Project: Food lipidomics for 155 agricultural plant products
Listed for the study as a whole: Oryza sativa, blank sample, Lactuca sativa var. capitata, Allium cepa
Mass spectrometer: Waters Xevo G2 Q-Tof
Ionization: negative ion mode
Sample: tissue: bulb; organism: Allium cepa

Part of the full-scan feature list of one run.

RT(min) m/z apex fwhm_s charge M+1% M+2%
0.69 199.8013 3.8e2 3 - - -
0.69 180.9257 3.2e2 2 - - -
0.69 127.8722 1.9e2 1 - - -
0.69 303.9410 1.8e2 2 - - -
0.70 197.8110 5.8e2 2 - - -
0.70 162.8393 3.1e2 3 - - -
0.70 295.0495 2.3e2 4 - - -
0.70 255.8260 6.3e2 3 - - -
0.70 109.0405 4.9e2 7 - - -
0.70 132.8722 3.3e2 5 - - -
0.71 263.8975 2.2e2 1 - - -
0.71 182.9213 2.2e2 2 - - -
0.71 206.9705 3.2e2 2 - - -
0.72 324.7080 3.7e2 2 - - -
0.72 199.8061 2.6e2 3 - - -
0.73 669.4495 2.2e2 2 - - -
0.74 137.0080 2.5e2 2 - - -
0.74 236.1076 1.9e2 3 - - -
0.75 255.8247 4.4e2 2 - - -
0.75 162.8429 4.0e2 3 - - -
0.76 305.9363 2.3e2 2 - - -
0.77 197.8078 6.2e2 5 - - -
0.77 100.9332 5.3e2 2 - - -
0.77 137.0133 4.0e2 3 - - -
0.77 199.8100 2.5e2 1 - - -
0.77 669.4564 2.4e2 3 - - -
0.77 187.8604 2.4e2 4 - - -
0.77 669.4347 6.3e2 2 - - -
0.77 255.8204 6.3e2 2 - - -
0.77 164.8368 1.9e2 1 - - -
0.78 195.8090 6.3e2 2 - - -
0.78 178.9799 3.4e2 4 - - -
0.78 125.8740 2.9e2 3 - - -
0.78 322.7108 2.5e2 2 - - -
0.79 206.9729 3.2e2 8 - - -
0.79 320.7114 2.6e2 1 - - -
0.79 189.8578 2.6e2 2 - - -
0.79 263.8888 2.4e2 1 - - -
0.79 141.8691 2.1e2 3 - - -
0.79 256.9518 2.0e2 2 - - -
0.79 255.8290 5.7e2 2 - - -
0.79 257.8174 5.2e2 4 - - -
0.79 132.8707 4.0e2 3 - - -
0.79 299.8652 3.5e2 1 - - -
0.79 223.8375 3.4e2 2 - - -
0.79 305.9353 2.5e2 1 - - -
0.79 136.0539 2.4e2 3 - - -
0.79 182.8390 1.9e2 2 - - -
0.79 399.9279 1.9e2 2 - - -
0.80 252.9954 3.6e2 3 - - -
0.80 195.8152 5.0e2 1 - - -
0.80 144.8809 3.6e2 3 - - -
0.81 160.8415 5.0e2 3 - - -
0.81 161.0101 3.1e2 2 - - -
0.81 137.0106 3.0e2 4 - - -
0.81 297.8735 2.1e2 2 - - -
0.81 107.0235 1.8e2 1 - - -
0.82 125.8704 2.4e2 3 - - -
0.83 256.9558 3.5e2 2 - - -
0.83 303.9391 6.4e2 2 - - -
0.83 252.9987 2.4e2 2 - - -
0.84 162.8392 4.7e2 5 - - -
0.84 320.7140 4.3e2 2 - - -
0.84 261.8909 3.9e2 2 - - -
0.84 132.8669 2.9e2 3 - - -
0.84 299.8676 3.1e2 2 - - -
0.84 318.7140 3.1e2 2 - - -
0.85 320.7195 4.6e2 3 - - -
0.85 185.8817 2.1e2 2 - - -
0.85 158.9778 2.8e2 2 - - -
0.85 187.8602 2.2e2 3 - - -
0.86 197.8105 4.4e2 4 - - -
0.87 263.8890 4.2e2 4 - - -
0.87 187.8646 1.9e2 5 - - -
0.87 341.0501 5.6e2 2 - - -
0.87 463.0860 3.6e2 7 - - -
0.87 142.8833 2.0e2 1 - - -
0.87 137.0361 1.8e2 1 - - -
0.88 123.0552 2.3e2 2 - - -
0.88 119.0243 2.1e2 3 - - -
0.89 195.8142 5.9e2 4 - - -
0.89 255.8243 4.3e2 7 - - -
0.90 160.8455 4.4e2 2 - - -
0.90 256.9572 2.2e2 3 - - -
0.90 195.8103 4.9e2 3 - - -
0.90 180.8386 6.5e2 4 - - -
0.90 295.0442 3.8e2 3 - - -
0.90 162.8422 3.0e2 2 - - -
0.90 313.9683 2.8e2 2 - - -
0.90 691.4287 2.1e2 3 - - -
0.91 197.8083 6.5e2 4 - - -
0.91 164.8331 2.9e2 2 - - -
0.91 136.8636 1.8e2 3 - - -
0.91 265.1443 3.0e2 2 - - -
0.92 255.8200 3.2e2 2 - - -
0.92 303.9353 3.3e2 1 - - -
0.92 305.9407 2.6e2 2 - - -
0.93 257.8151 4.4e2 2 - - -
0.93 320.7113 3.0e2 2 - - -
0.93 252.9973 2.0e2 2 - - -
0.94 669.4445 3.0e2 1 - - -
0.95 256.9526 2.2e2 1 - - -
0.95 261.8919 6.0e2 3 - - -
0.95 265.1494 3.3e2 3 - - -
0.96 142.8856 2.3e2 2 - - -
0.97 341.0502 4.1e2 2 - - -
0.97 197.8113 4.0e2 2 - - -
0.97 210.9473 6.2e2 5 - - -
0.97 671.4716 2.5e2 2 - - -
0.97 158.9779 3.4e2 2 - - -
0.97 144.8829 2.8e2 2 - - -
0.97 132.8631 2.4e2 2 - - -
0.98 322.7169 3.8e2 2 - - -
0.98 132.8688 2.9e2 7 - - -
0.98 257.8227 3.7e2 3 - - -
0.98 134.9847 2.2e2 3 - - -
0.99 100.9350 4.9e2 1 - - -
0.99 255.8233 3.2e2 5 - - -
1.00 195.8122 4.9e2 3 - - -
1.00 305.9347 3.2e2 2 - - -
1.00 223.8366 3.0e2 3 - - -
1.00 134.8620 3.4e2 3 - - -
1.00 143.8666 1.9e2 4 - - -
1.01 320.7155 3.7e2 3 - - -
1.01 125.8711 3.5e2 1 - - -
1.01 109.0396 6.6e2 4 - - -
1.01 100.9317 3.7e2 2 - - -
1.01 256.9590 2.2e2 2 - - -
1.01 220.8480 1.8e2 2 - - -
1.02 261.8888 4.5e2 3 - - -
1.02 199.8046 3.2e2 3 - - -
1.02 164.8344 2.8e2 2 - - -
1.03 463.0879 3.8e2 3 - - -
1.03 162.9792 2.0e2 2 - - -
1.03 157.9301 1.9e2 2 - - -
1.03 210.9483 4.5e2 3 - - -
1.03 162.8371 4.1e2 7 - - -
1.03 295.0420 3.0e2 2 - - -
1.03 106.0356 2.1e2 3 - - -
1.04 137.0081 2.4e2 1 - - -
1.04 112.9990 1.9e2 4 - - -
1.04 298.9999 2.2e2 2 - - -
1.04 303.9347 3.4e2 4 - - -
1.04 322.7099 2.3e2 4 - - -
1.05 134.8661 4.5e2 1 - - -
1.05 669.4524 3.7e2 3 - - -
1.05 144.9207 3.3e2 2 - - -
1.05 125.8699 2.2e2 1 - - -
1.06 187.8606 2.7e2 3 - - -
1.06 132.8649 2.4e2 3 - - -
1.06 257.8189 4.9e2 4 - - -
1.06 125.8739 4.9e2 1 - - -
1.06 143.8600 3.8e2 2 - - -
1.07 341.9070 2.4e2 2 - - -
1.08 158.9722 3.8e2 6 - - -
1.08 178.9711 3.2e2 2 - - -
1.09 255.8231 5.5e2 1 - - -
1.09 100.9318 4.0e2 6 - - -
1.09 223.8395 2.6e2 3 - - -
1.09 125.8746 2.7e2 1 - - -
1.09 671.4743 2.1e2 4 - - -
1.09 322.7150 4.9e2 2 - - -
1.09 206.9740 3.9e2 3 - - -
1.10 303.9407 3.7e2 3 - - -
1.10 134.9849 3.4e2 2 - - -
1.10 263.8833 3.2e2 2 - - -
1.10 137.0063 2.2e2 2 - - -
1.10 144.8817 2.2e2 5 - - -
1.10 220.8453 2.0e2 2 - - -
1.10 195.8136 3.6e2 3 - - -
1.10 341.0511 3.4e2 1 - - -
1.11 261.8920 4.5e2 2 - - -
1.11 164.8332 2.9e2 3 - - -
1.11 160.8400 5.4e2 3 - - -
1.12 693.4481 2.7e2 3 - - -
1.12 309.1735 4.4e2 2 - - -
1.12 158.9729 2.2e2 2 - - -
1.13 195.8104 5.7e2 5 - - -
1.13 134.8645 2.8e2 3 - - -
1.14 261.8895 5.3e2 2 - - -
1.14 100.9283 4.5e2 3 - - -
1.14 206.9702 2.8e2 3 - - -
1.14 199.8045 3.4e2 2 - - -
1.14 142.8831 2.9e2 3 - - -
1.14 223.8336 1.9e2 3 - - -
1.15 255.8169 4.7e2 4 - - -
1.15 263.8896 3.4e2 2 - - -
1.15 144.8792 3.0e2 6 - - -
1.15 125.8735 2.6e2 2 - - -
1.15 160.8365 4.4e2 2 - - -
1.15 206.9769 4.0e2 2 - - -
1.16 313.9625 2.3e2 2 - - -
1.16 261.8939 3.9e2 3 - - -
1.16 279.1699 2.6e2 1 - - -
1.16 305.9335 1.8e2 3 - - -
1.17 309.1689 2.6e2 2 - - -
1.18 259.8146 2.6e2 1 - - -
1.18 106.0371 2.5e2 3 - - -
1.18 137.0079 6.1e2 2 - - -
1.19 134.8639 3.5e2 3 - - -
